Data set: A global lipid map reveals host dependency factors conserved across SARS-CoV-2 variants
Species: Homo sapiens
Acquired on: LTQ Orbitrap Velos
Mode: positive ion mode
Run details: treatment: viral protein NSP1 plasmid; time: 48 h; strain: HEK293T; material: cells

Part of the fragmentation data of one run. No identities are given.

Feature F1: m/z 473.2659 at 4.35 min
mass = [391.131,432.327,415.197,412.771,338.339,455.467,281.285,429.976,389.093,388.037,241.028,359.131,354.936,269.208]
rel_int = [10000,9399,7964,6919,6738,5322,4478,4399,3545,3142,2583,2377,2072,2036]

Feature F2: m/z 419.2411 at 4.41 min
mass = [127.145,401.078,402.246,275.127,293.196,149.043,358.393,361.208,359.115,297.344,378.264,274.314,383.077,151.009]
rel_int = [10000,9521,9414,7246,7021,6216,3218,2891,2708,2261,1979,1953,1896,1874]

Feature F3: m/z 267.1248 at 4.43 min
mass = [249.277,211.220,221.266,177.192,99.071,169.124,226.046,101.076,195.117,173.103,159.103,95.101,250.299,176.083]
rel_int = [10000,4392,1906,1582,1124,1028,970,839,711,687,668,392,372,341]

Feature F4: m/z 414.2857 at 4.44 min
mass = [397.393,405.861,372.205,329.105,353.205,314.267,356.222,271.243,382.189,302.311,295.168,185.045,332.180,256.247]
rel_int = [10000,1539,872,858,814,798,700,583,535,533,497,483,471,414]

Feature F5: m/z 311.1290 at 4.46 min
mass = [293.268,142.862,275.309,113.057,294.310,279.300,251.190,149.102,203.082,229.279,268.317,219.201,211.225,156.962]
rel_int = [10000,8008,1359,1210,1204,1173,1017,930,911,887,885,863,851,694]

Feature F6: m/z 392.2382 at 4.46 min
mass = [149.993,280.153,167.080,113.095,350.919,149.044,279.343,374.379,332.206,347.935,377.250,183.211,213.957,249.220]
rel_int = [10000,6738,6411,4688,4624,4539,4045,2695,1681,1619,1613,1420,1390,1295]

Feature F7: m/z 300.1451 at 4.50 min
mass = [239.297,238.148,282.327,283.212,254.196,193.236,244.306,253.187,186.104,242.145,145.121,116.961,211.094]
rel_int = [10000,3074,2450,2089,1278,1112,1068,840,619,609,480,402,356]

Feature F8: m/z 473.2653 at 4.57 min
mass = [464.780,435.113,415.129,437.247,455.299,412.261,456.337,412.965,291.282,432.132,341.308,357.307,426.451,255.089]
rel_int = [10000,9541,6025,4634,4153,3311,3303,3149,3059,3030,2284,2203,2166,1920]

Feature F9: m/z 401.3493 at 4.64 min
mass = [343.404,383.329,392.891,218.984,365.297,341.364,301.294,201.199,318.925,357.052,355.348,301.932,298.729,359.293]
rel_int = [10000,7881,4800,2144,1620,1571,1460,1356,1230,1014,846,833,786,748]

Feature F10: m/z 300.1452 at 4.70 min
mass = [282.319,283.326,256.240,225.022,271.161,170.071,211.230,264.293,226.109,138.177,209.170,99.131,257.152]
rel_int = [10000,4253,1014,934,887,875,848,793,710,518,497,372,307]

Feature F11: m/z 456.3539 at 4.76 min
mass = [133.086,177.112,201.187,327.203,439.334,371.163,345.992,407.298,130.037,374.784,376.130,171.046,101.912,422.315]
rel_int = [10000,2290,1471,1214,830,789,730,568,548,529,525,515,496,485]

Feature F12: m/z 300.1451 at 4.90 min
mass = [282.336,283.343,258.282,268.302,201.189,240.272,81.109,244.242,129.098,90.094,143.151]
rel_int = [10000,7319,3379,2344,1373,1240,917,887,883,410,380]

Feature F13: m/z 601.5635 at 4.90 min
mass = [301.323,541.439,583.626,518.988,591.922,543.327,584.532,427.014,515.978,520.168,467.316,299.914,459.316,544.190]
rel_int = [10000,8481,6104,4375,4099,3843,3406,2800,2766,2576,2537,2283,2040,1919]

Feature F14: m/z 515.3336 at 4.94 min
mass = [497.601,371.298,496.497,357.240,377.291,455.068,373.106,339.152,433.065,201.145,498.523,479.317,457.139,403.895]
rel_int = [10000,9028,8257,7529,4163,4009,3486,3420,3330,3188,2991,2947,2092,2026]

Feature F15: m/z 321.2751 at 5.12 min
mass = [303.174,239.263,209.187,313.119,304.220,149.110,264.031,191.085,167.012,257.238,285.232,154.096,260.890]
rel_int = [10000,2642,2311,1122,972,901,722,663,579,522,453,435,392]

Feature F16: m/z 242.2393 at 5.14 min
mass = [242.239,98.930,99.861]
rel_int = [10000,144,130]

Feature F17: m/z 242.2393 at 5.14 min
mass = [224.214,172.142,199.199,207.170,58.992,182.099,127.104]
rel_int = [10000,1364,1334,1140,703,436,421]

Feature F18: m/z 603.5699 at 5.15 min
mass = [465.526,265.310,559.227,543.105,586.546,585.606,518.252,534.742,529.628,521.133,383.731,503.467,567.454,571.080]
rel_int = [10000,7876,6548,5435,4487,4160,4150,3730,3494,3323,3264,3208,3169,2896]

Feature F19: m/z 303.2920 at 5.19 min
mass = [242.233,241.254,240.256]
rel_int = [10000,4106,1672]

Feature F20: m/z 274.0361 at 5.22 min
mass = [167.994,107.049]
rel_int = [10000,1494]

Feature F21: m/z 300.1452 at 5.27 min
mass = [300.145,130.831,208.978,165.033,91.867,204.828,162.142,154.201,192.910,145.101]
rel_int = [10000,72,62,61,61,60,59,58,56,53]

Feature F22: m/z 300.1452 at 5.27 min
mass = [282.334,283.327,281.304,265.879,265.047,238.178,214.263,234.131,252.242,215.132,255.198,240.145,268.248,244.187]
rel_int = [10000,6299,2512,2074,1932,1288,1122,1073,970,939,896,878,817,660]

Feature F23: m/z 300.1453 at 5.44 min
mass = [300.145,105.933,206.244,143.086,263.085,244.771,98.968,215.004,113.959,117.020,97.964,94.043,91.916,271.707]
rel_int = [10000,75,72,71,69,69,69,67,64,64,63,62,60,56]

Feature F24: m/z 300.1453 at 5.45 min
mass = [283.298,238.065,199.149,185.227,220.106,106.114,183.097,201.175,244.220,242.211,72.070,155.089,188.097,179.056]
rel_int = [10000,3960,2108,1510,1364,1178,1051,879,695,684,538,475,420,409]

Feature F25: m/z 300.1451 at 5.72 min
mass = [99.064,271.242,272.243,282.238,281.273,283.337,240.238,238.177]
rel_int = [10000,7344,5161,2815,2102,648,455,450]

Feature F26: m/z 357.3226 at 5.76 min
mass = [265.311,299.331,283.319,247.255,240.151,245.279,321.685,89.042,109.068,165.190,71.040,185.112,103.120,260.215]
rel_int = [10000,7520,3760,2642,2612,2482,1548,1199,1173,1094,738,719,576,479]

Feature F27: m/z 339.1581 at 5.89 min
mass = [142.891,321.298,265.287,303.339,240.273,84.075,322.346,165.147,293.260,199.163,235.232,279.254,125.139,278.343]
rel_int = [10000,3198,1965,1448,853,805,764,691,542,526,470,388,386,376]

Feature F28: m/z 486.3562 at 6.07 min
mass = [399.271,469.403,360.309,348.431,371.276,428.407,398.120,470.021,133.065,359.344,427.368]
rel_int = [10000,8755,1265,699,605,590,577,553,528,419,322]

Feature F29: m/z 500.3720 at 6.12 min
mass = [102.128,359.256,357.212,111.011,137.095,145.142,453.892,154.976,300.782,171.118,243.902,271.206,232.056,295.883]
rel_int = [10000,2100,596,566,551,545,545,532,520,516,516,511,507,504]

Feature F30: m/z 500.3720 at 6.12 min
mass = [359.244,483.427,482.479,442.244,481.774,441.314,399.345,440.205]
rel_int = [10000,1418,1014,431,379,378,334,301]

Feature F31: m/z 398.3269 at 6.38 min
mass = [381.382,339.400,272.243,219.230,255.277,85.071,269.277,283.318,241.195]
rel_int = [10000,4585,990,952,933,897,879,757,546]

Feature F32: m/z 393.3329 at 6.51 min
mass = [375.358,155.063,150.127,384.341,333.311,148.989,239.301,325.037,215.240,261.124,99.057,319.186,311.017,267.222]
rel_int = [10000,5503,3386,2720,2026,1917,1917,1603,1598,1512,1432,1355,1348,1335]

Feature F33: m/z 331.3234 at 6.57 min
mass = [270.270,269.267,268.264]
rel_int = [10000,2949,1028]

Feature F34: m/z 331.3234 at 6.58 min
mass = [269.332,270.317,268.344]
rel_int = [10000,4348,1918]

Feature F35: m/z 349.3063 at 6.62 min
mass = [331.408,233.049,149.112,246.993,99.097,195.157,125.910,57.024,266.929,340.410,321.738,156.853,100.079,308.303]
rel_int = [10000,5156,4985,2766,2505,1843,1608,1565,1317,1299,1008,790,710,681]

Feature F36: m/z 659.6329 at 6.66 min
mass = [642.404,460.357,576.150,517.347,599.417,641.299,459.175,340.374,574.136,647.808,614.913,577.016,580.299,453.299]
rel_int = [10000,2820,2500,2286,1837,1709,1676,1617,1257,1222,1190,1057,946,864]

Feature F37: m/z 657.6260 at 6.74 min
mass = [329.297,640.475,268.300,639.414,572.210,597.112,641.559,613.488,566.135,599.471,573.131,575.345,596.090,559.315]
rel_int = [10000,2688,1202,1172,870,858,855,853,833,815,791,585,508,473]

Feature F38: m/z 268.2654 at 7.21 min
mass = [250.163,251.276,142.148,109.149,214.953,209.178,212.050,96.090,203.153,210.040,186.970,151.102]
rel_int = [10000,8813,4634,4294,2959,2698,2429,2382,2006,1096,487,413]

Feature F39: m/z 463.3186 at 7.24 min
mass = [383.312,302.012,273.945,267.194,269.000,447.409,364.817,225.069,345.769,115.027]
rel_int = [10000,6047,5802,5732,5462,5200,5168,5029,5029,4734]

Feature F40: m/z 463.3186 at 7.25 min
mass = [383.461,445.416,446.373,454.259,444.339,420.362,403.323,402.353,405.329,401.466,454.946,427.507,381.226,404.351]
rel_int = [10000,6846,5801,2983,2250,1910,1776,1554,1541,1429,1323,1073,863,848]

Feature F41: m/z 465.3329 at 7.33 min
mass = [283.324,177.163,405.307,184.115,448.503,385.280,425.955,383.297,263.289,271.299,424.445,391.470,270.338,329.227]
rel_int = [10000,8380,7325,6466,5071,4785,4420,4034,3140,3113,3046,2730,2641,2586]

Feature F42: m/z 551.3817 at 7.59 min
mass = [146.982,492.308,346.334,551.382,368.316,104.107]
rel_int = [10000,9888,4976,2057,533,401]

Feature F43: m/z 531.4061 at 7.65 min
mass = [184.074,185.077,186.078,104.107]
rel_int = [10000,3730,2502,417]

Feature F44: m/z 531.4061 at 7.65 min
mass = [184.045,512.428,513.402,185.017,186.017]
rel_int = [10000,7075,3596,3193,1031]

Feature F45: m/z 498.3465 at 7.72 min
mass = [480.424,479.419,184.091,185.082,104.092,186.073,105.099,478.419]
rel_int = [10000,7446,4160,1677,1292,752,466,437]

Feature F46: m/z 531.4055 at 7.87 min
mass = [184.074,104.107,185.077,105.110,512.392,531.398,186.078]
rel_int = [10000,4495,2690,1126,1083,640,475]

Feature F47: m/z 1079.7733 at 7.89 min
mass = [492.308,104.107,551.382,146.982]
rel_int = [10000,6851,4583,346]

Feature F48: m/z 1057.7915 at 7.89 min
mass = [529.400,184.074,104.107,511.389]
rel_int = [10000,7124,5522,1342]

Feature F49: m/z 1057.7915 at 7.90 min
mass = [529.419,632.671,530.066,511.451,543.411,631.696]
rel_int = [10000,6899,3865,3025,1238,368]

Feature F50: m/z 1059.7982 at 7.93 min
mass = [184.074,104.107,530.403,529.400,531.406,185.077,105.110,512.391,186.078,513.395,511.388,492.308]
rel_int = [10000,7847,7002,4539,4272,1991,1130,941,870,714,690,394]

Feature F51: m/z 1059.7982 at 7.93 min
mass = [530.447,529.469,531.417,633.537,632.576,512.442,634.562,511.427,544.456,543.403,513.435,528.737]
rel_int = [10000,8755,4426,2561,1659,1415,1193,1133,618,579,520,401]

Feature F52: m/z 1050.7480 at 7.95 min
mass = [184.074,104.107,522.356,529.400,504.346,511.389,258.110]
rel_int = [10000,7559,6035,5786,941,832,326]

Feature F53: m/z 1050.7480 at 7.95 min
mass = [522.362,529.423,632.481,625.461,511.434,504.384,543.430,536.398,528.436,530.064]
rel_int = [10000,9961,2588,2368,1593,1333,679,623,550,340]

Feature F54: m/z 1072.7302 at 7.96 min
mass = [104.107,492.308,485.264,544.338,551.382,146.982]
rel_int = [10000,7271,7051,3645,3525,467]

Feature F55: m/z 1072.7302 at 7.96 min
mass = [551.408,544.361,492.350,485.285,543.492,550.510,632.496,625.528,536.410]
rel_int = [10000,9487,2250,2128,957,698,485,422,380]

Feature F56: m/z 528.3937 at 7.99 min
mass = [184.074,104.107,528.398,510.386]
rel_int = [10000,4285,3169,739]

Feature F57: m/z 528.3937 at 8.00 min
mass = [510.451,184.061,511.435,509.614]
rel_int = [10000,3682,2703,540]

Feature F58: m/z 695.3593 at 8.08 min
mass = [184.074,185.077,269.025,380.728,381.862,324.065,98.868,325.774,236.987,97.952,535.320,169.003,98.133,495.068]
rel_int = [10000,1355,1016,717,624,618,592,587,585,583,581,572,557,556]

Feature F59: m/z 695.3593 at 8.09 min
mass = [184.108,185.051,677.553,676.643,635.490,531.374,678.512,506.475,535.143,551.660,651.481,613.296,491.683,624.698]
rel_int = [10000,3149,2327,1968,1891,1865,1288,1129,1031,1003,921,911,878,731]

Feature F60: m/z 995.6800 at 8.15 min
mass = [934.682,873.721,509.402,571.444,952.814,891.634,466.370,510.285,663.384,448.464,977.758,632.560,631.733]
rel_int = [10000,7212,6963,1025,867,779,655,593,550,512,508,355,338]
